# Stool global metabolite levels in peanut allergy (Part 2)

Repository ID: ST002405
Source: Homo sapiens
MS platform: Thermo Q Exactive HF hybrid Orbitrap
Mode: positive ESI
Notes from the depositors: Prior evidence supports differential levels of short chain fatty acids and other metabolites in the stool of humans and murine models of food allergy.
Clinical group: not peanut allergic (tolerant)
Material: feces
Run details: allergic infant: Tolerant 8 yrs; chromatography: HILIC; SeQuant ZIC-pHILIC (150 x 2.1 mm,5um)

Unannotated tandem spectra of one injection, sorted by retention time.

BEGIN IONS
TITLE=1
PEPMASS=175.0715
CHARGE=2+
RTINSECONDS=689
175.072 100
158.081 1
158.045 1
157.061 47
148.060 1
139.050 1
130.050 21
129.066 22
111.056 12
102.056 4
85.029 3
84.045 40
83.061 21
80.915 1
70.066 1
68.050 7
56.050 13
END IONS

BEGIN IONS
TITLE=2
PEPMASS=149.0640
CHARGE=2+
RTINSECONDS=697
149.064 18
131.054 45
121.786 3
107.883 3
103.059 28
103.052 4
102.056 4
96.226 3
88.856 3
85.048 100
84.989 3
84.865 3
84.837 4
84.045 30
81.136 3
81.110 3
81.105 3
77.648 4
77.624 2
77.619 3
74.474 2
74.353 3
71.378 3
71.333 3
71.289 4
68.452 3
58.936 2
57.054 3
END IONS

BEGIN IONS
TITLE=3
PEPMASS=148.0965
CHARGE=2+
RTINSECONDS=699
148.097 3
130.050 30
102.055 32
85.029 3
84.045 100
56.050 9
END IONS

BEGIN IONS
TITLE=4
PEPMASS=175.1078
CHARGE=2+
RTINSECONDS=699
158.081 13
158.045 3
157.061 100
148.060 3
139.050 7
130.050 46
129.066 44
115.087 12
114.056 5
112.076 5
112.039 3
111.056 28
102.056 9
85.029 5
84.045 100
83.061 41
70.066 9
68.050 15
56.050 34
END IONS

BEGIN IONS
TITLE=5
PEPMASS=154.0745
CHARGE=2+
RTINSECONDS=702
154.074 15
136.064 36
113.000 8
107.066 32
89.056 100
86.061 2
60.057 11
END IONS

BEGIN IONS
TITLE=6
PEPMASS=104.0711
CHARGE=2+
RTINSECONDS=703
104.071 9
96.220 2
87.045 100
86.358 2
86.061 30
77.937 3
77.851 2
77.819 3
77.810 2
74.648 2
74.544 2
71.463 2
69.034 24
58.066 4
57.034 2
END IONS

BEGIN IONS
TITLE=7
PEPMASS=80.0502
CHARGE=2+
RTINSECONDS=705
80.050 100
53.039 2
END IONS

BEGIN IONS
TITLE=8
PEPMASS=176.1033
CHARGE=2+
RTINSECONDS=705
176.103 100
159.076 1
158.081 4
158.064 12
158.045 9
134.082 5
134.045 46
131.054 5
130.097 25
130.070 5
130.050 8
117.055 3
116.090 3
116.035 11
112.076 1
112.059 2
88.040 32
85.048 7
84.065 4
84.045 5
83.061 3
74.024 15
71.050 23
70.066 10
70.029 5
60.056 6
60.045 1
56.050 1
END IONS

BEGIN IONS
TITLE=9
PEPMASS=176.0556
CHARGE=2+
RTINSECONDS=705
176.056 3
159.087 2
158.081 8
158.064 27
158.045 21
134.082 8
134.045 100
131.054 7
130.098 54
130.070 9
130.050 17
117.055 4
116.090 5
116.035 22
112.076 6
112.060 4
88.040 65
85.048 13
84.064 6
84.045 10
74.024 31
71.050 41
70.066 16
70.029 13
68.050 5
60.056 11
57.054 4
56.050 3
END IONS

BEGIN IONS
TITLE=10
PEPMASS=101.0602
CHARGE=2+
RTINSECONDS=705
101.060 42
83.050 20
77.261 2
74.011 2
70.958 2
59.050 32
55.055 100
53.040 2
END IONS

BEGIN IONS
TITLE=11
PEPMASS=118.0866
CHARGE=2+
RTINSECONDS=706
118.087 14
101.060 100
100.076 34
83.050 16
82.066 3
72.082 6
59.050 13
56.050 37
55.055 48
END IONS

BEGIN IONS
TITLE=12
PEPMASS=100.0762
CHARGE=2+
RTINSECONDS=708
100.076 48
82.066 5
72.082 15
57.034 7
56.050 100
55.055 2
END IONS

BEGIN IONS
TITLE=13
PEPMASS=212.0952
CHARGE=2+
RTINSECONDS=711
212.095 100
168.068 1
166.050 1
123.011 3
96.045 4
90.092 3
88.076 2
72.082 4
59.050 1
58.066 5
END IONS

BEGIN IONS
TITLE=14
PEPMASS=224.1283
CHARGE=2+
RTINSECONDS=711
224.129 24
165.055 100
121.029 46
END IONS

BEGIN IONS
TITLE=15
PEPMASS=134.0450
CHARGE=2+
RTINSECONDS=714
134.045 10
116.071 8
116.035 12
98.061 11
96.219 2
88.040 72
77.164 3
74.024 100
71.050 3
70.066 2
70.030 2
END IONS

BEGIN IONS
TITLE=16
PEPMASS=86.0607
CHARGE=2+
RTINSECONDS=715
86.061 60
69.034 100
68.050 5
END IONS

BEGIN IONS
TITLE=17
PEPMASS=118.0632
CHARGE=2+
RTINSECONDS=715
101.060 100
100.076 31
83.050 16
82.066 4
72.082 4
59.050 11
56.050 36
55.055 46
END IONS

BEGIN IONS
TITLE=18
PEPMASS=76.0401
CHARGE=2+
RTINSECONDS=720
86.359 13
84.881 10
76.040 100
74.298 8
73.511 9
70.835 9
67.029 8
58.933 13
58.066 17
54.180 9
54.099 9
END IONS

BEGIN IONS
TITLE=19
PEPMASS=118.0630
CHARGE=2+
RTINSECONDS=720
101.060 100
100.076 32
83.050 15
82.066 3
72.082 4
59.050 14
56.050 42
55.055 56
END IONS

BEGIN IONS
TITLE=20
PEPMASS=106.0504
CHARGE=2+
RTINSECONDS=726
106.050 5
88.040 15
70.030 3
60.045 100
END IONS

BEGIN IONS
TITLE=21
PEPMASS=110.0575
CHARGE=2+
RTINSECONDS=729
110.058 6
107.875 2
92.047 15
63.049 100
END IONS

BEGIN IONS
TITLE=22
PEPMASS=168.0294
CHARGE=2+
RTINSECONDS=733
168.029 100
140.034 48
122.024 3
112.040 2
107.050 1
94.029 24
78.034 1
66.035 3
56.050 2
END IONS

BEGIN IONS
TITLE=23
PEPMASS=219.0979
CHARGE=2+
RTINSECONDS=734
219.097 24
201.087 10
184.061 3
173.092 8
148.061 100
130.050 11
102.056 7
96.215 2
84.045 27
END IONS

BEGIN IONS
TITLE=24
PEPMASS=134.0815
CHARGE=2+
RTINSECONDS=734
153.699 3
134.081 26
117.055 11
116.034 4
99.045 5
88.719 4
88.077 9
88.040 26
86.351 4
84.826 3
84.697 3
81.019 3
81.008 2
80.973 3
77.887 3
77.532 3
77.522 3
77.435 3
74.234 3
74.230 2
74.182 3
74.175 3
74.024 42
71.197 3
71.172 3
71.120 2
71.050 100
68.347 3
END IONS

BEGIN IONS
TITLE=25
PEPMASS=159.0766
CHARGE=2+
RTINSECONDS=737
159.077 29
142.123 3
116.071 3
115.087 8
114.055 12
113.071 61
86.061 3
70.066 100
END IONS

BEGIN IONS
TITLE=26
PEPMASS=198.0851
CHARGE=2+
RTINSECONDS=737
214.995 1
198.085 100
181.059 26
180.075 1
161.754 1
155.080 12
153.843 1
153.830 1
153.063 31
138.053 26
137.069 1
91.921 2
87.693 1
83.750 1
83.740 1
83.686 1
83.680 1
80.131 1
80.073 1
80.067 1
80.058 1
80.036 1
80.025 1
76.627 1
76.613 1
76.578 1
76.566 1
76.555 1
END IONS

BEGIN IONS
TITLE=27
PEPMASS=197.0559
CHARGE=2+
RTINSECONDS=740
197.056 100
184.457 1
179.045 1
169.061 3
151.051 9
133.040 4
125.035 2
123.056 1
121.772 1
105.045 1
96.214 1
84.385 1
78.034 1
77.273 1
77.263 1
END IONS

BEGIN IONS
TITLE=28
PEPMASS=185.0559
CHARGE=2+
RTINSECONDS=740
168.077 4
168.029 100
140.034 24
122.024 3
114.067 4
94.029 15
END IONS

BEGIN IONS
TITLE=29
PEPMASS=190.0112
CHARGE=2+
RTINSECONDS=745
190.011 100
173.093 3
172.097 12
154.442 4
149.024 4
130.050 4
121.778 3
117.074 3
101.072 4
98.202 3
93.669 3
93.583 2
89.111 3
86.353 3
85.333 3
78.047 2
78.026 3
78.010 2
77.926 3
77.886 3
74.743 3
74.723 3
74.666 2
74.654 3
74.489 3
71.513 2
64.410 2
58.931 3
END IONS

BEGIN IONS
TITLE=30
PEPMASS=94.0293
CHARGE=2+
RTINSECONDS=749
101.791 11
94.030 100
92.347 15
89.538 11
88.096 15
84.418 14
84.170 15
84.125 14
84.119 19
84.059 13
84.025 11
83.907 16
80.441 15
80.271 12
77.937 17
77.877 11
77.057 11
77.005 15
76.978 12
76.966 15
73.848 12
73.752 12
73.738 16
70.693 19
67.824 11
66.035 75
56.050 77
53.841 13
END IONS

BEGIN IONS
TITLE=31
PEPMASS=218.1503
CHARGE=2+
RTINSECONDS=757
218.150 44
201.123 21
147.113 13
130.086 4
129.103 21
101.108 4
84.081 100
56.050 5
END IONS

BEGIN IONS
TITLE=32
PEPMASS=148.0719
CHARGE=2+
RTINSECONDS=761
148.072 100
131.045 14
130.061 4
130.051 7
107.871 2
106.050 26
103.051 9
102.067 12
102.055 8
93.427 3
88.040 11
85.143 3
85.130 4
85.110 3
85.040 29
84.056 4
84.045 22
81.443 2
81.411 2
81.390 2
77.903 3
77.892 4
77.887 3
77.851 3
74.567 3
71.495 2
60.045 37
58.932 2
END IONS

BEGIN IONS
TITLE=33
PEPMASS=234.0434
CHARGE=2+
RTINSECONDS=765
234.045 2
217.107 3
216.098 14
192.033 100
186.087 3
172.108 4
146.027 74
144.993 15
112.074 3
105.001 4
100.022 20
88.040 8
86.991 5
58.996 15
END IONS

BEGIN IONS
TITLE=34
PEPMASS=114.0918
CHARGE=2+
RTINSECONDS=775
131.643 2
114.092 100
107.875 1
100.935 1
97.065 2
96.081 5
89.328 1
87.747 1
87.668 1
87.661 1
86.358 2
79.055 8
77.937 1
76.605 1
76.566 1
72.081 1
70.690 1
69.071 4
68.050 2
58.933 1
53.304 1
50.053 1
END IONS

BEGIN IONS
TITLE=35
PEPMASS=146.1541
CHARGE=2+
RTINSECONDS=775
146.154 100
107.871 1
87.081 3
87.045 1
83.791 1
80.109 1
72.082 1
69.071 11
60.082 19
END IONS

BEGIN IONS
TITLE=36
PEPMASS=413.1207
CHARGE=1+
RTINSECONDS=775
413.121 100
107.868 1
END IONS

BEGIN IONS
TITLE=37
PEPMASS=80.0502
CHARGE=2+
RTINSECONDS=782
80.050 100
53.039 2
END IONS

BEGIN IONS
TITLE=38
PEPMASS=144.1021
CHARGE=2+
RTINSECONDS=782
159.057 1
153.450 1
144.102 100
127.076 1
126.092 9
109.065 9
108.081 1
102.068 1
92.781 1
92.576 1
88.325 1
86.359 1
84.380 1
82.065 1
81.071 22
80.849 1
80.651 1
79.055 8
77.350 1
77.323 1
77.196 1
77.181 1
77.160 1
77.155 1
73.935 1
70.862 1
58.933 1
54.125 1
END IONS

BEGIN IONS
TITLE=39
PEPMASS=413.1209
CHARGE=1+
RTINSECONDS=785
413.121 100
END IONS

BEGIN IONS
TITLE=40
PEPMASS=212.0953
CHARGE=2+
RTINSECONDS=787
212.095 100
168.069 1
123.011 3
90.092 3
88.076 2
72.081 4
59.050 1
58.066 5
END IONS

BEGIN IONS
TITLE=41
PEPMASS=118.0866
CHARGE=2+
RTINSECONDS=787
132.159 4
131.853 5
118.087 51
101.060 39
100.076 29
91.805 5
87.709 4
87.689 5
87.668 6
87.591 5
83.771 6
83.753 5
83.746 4
83.696 5
83.655 5
83.050 6
82.066 8
80.137 4
80.095 4
80.050 4
79.950 5
76.693 4
76.640 4
76.611 4
72.082 100
58.603 4
56.050 20
55.055 28
END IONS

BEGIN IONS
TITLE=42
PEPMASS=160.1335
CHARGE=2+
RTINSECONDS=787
160.133 100
145.736 4
131.997 5
101.060 19
96.216 5
91.921 5
91.749 5
83.733 4
83.727 4
83.721 4
83.703 4
83.669 5
83.569 5
83.563 4
83.522 5
79.980 4
79.932 4
77.939 4
76.577 4
76.493 5
76.478 5
73.261 4
73.233 4
72.082 9
60.082 9
58.932 5
55.055 7
54.124 5
END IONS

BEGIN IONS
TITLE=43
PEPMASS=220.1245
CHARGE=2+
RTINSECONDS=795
428.500 4
253.130 100
187.119 28
170.093 4
158.093 33
154.266 3
126.103 3
121.780 2
116.071 16
112.088 9
109.077 18
107.877 3
97.076 2
96.069 3
95.061 2
89.162 3
84.081 11
81.412 3
77.954 2
77.939 3
77.927 3
77.893 2
77.888 3
77.846 4
77.725 4
77.701 3
74.411 2
70.066 48
END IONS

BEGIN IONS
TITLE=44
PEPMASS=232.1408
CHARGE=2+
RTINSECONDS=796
232.140 100
215.114 14
198.087 2
197.103 1
182.263 1
178.459 1
175.120 5
173.093 7
158.093 6
134.132 1
121.780 2
116.071 7
115.087 2
112.088 2
107.871 1
100.051 8
88.893 1
86.359 1
84.868 1
81.387 1
81.116 2
77.909 1
77.853 1
74.628 1
72.082 2
71.050 2
70.066 32
60.057 6
END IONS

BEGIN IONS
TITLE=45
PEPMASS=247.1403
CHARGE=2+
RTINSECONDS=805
247.140 100
229.130 4
202.119 4
159.076 9
158.093 9
133.097 9
132.077 13
124.087 2
116.071 19
115.087 5
115.051 2
114.067 4
90.055 2
86.359 1
84.937 1
81.298 1
81.293 2
77.884 1
77.830 1
77.804 1
77.799 3
74.522 1
74.492 1
72.082 1
70.066 59
END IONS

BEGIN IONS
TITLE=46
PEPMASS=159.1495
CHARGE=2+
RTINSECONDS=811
159.149 100
142.123 57
128.107 6
121.785 2
112.907 2
100.113 11
97.166 2
88.151 2
86.362 2
86.097 75
86.060 7
84.338 2
84.316 2
84.294 2
83.980 2
80.585 2
77.166 2
77.160 2
77.122 2
77.092 2
77.060 2
73.914 2
72.082 10
70.806 2
70.779 2
69.071 5
67.922 2
57.034 2
END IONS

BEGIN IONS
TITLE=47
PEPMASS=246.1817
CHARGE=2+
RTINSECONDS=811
246.181 100
229.155 16
189.124 2
172.098 5
154.087 3
153.739 1
146.165 7
129.139 4
112.113 4
100.040 3
92.903 1
88.630 1
84.646 1
84.621 1
84.082 13
80.901 1
77.444 2
77.421 1
77.389 1
77.320 1
77.295 1
74.187 1
74.183 2
72.082 6
71.127 1
71.123 1
71.084 1
58.066 8
END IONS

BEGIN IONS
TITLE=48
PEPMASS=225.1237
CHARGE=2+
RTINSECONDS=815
225.123 35
166.050 100
122.024 47
94.030 3
END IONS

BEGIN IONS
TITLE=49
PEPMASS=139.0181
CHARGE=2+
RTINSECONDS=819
159.063 10
154.407 16
154.391 11
151.107 11
121.785 9
107.879 15
102.797 10
97.993 11
97.848 13
93.204 11
88.930 14
86.364 14
85.097 15
85.021 17
81.325 12
81.228 12
81.203 10
77.823 11
77.787 16
77.780 14
77.738 12
74.548 12
74.514 14
74.468 11
71.471 10
59.810 9
56.966 100
54.126 10
END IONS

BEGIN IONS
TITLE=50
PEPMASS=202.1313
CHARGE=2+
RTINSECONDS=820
202.132 55
197.129 2
179.128 7
137.610 24
128.605 17
114.608 100
86.097 7
84.082 4
72.081 2
59.074 6
58.066 28
END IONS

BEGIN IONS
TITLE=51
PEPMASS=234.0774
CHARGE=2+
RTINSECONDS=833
234.077 100
217.108 11
205.701 3
195.057 3
144.993 69
112.074 14
108.365 3
89.013 3
85.016 3
85.009 3
84.082 5
81.366 4
77.939 3
77.914 3
77.868 3
77.852 5
77.827 2
77.783 4
74.625 4
74.510 5
71.521 3
71.495 4
71.435 3
65.824 3
63.030 3
62.940 3
58.932 3
54.124 3
END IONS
